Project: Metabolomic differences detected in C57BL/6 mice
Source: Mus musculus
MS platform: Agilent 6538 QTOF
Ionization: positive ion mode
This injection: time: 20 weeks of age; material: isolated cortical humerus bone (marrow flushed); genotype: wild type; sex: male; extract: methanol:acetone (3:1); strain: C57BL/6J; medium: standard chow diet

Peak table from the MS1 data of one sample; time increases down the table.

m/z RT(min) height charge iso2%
338.247 5.13 1.2e4 - -
348.176 5.13 1.1e4 - -
392.199 5.13 9.5e3 - -
436.711 5.13 7.4e3 - -
190.102 5.13 5.9e3 - -
967.596 5.13 4.0e3 1 -
109.063 5.13 3.9e3 - -
419.136 5.13 3.7e3 - -
343.081 5.13 2.6e3 - -
480.247 5.13 2.4e3 - -
943.280 5.13 2.4e3 - -
856.304 5.13 2.3e3 - -
428.227 5.16 1.3e4 2 -
149.055 5.16 7.3e3 - -
828.502 5.16 3.2e3 - -
681.141 5.16 3.1e3 - -
665.170 5.16 2.6e3 - -
378.200 5.16 2.3e3 - -
594.170 5.16 2.3e3 - -
927.301 5.16 2.2e3 - -
725.237 5.16 2.1e3 - -
856.534 5.16 2.1e3 - -
376.187 5.18 1.2e4 - -
150.055 5.18 1.2e4 - -
326.210 5.18 7.7e3 - -
441.119 5.18 7.4e3 - -
144.062 5.18 7.0e3 - -
387.277 5.18 6.0e3 - -
187.102 5.18 3.5e3 - -
463.102 5.18 3.4e3 - -
226.043 5.18 3.3e3 - -
113.105 5.20 8.9e3 - -
242.153 5.20 7.6e3 - -
370.235 5.20 6.7e3 - -
414.266 5.20 5.6e3 - -
215.134 5.20 4.8e3 - -
247.135 5.20 3.6e3 - -
239.137 5.20 2.4e3 - -
514.098 5.20 2.4e3 - -
151.126 5.20 2.2e3 - -
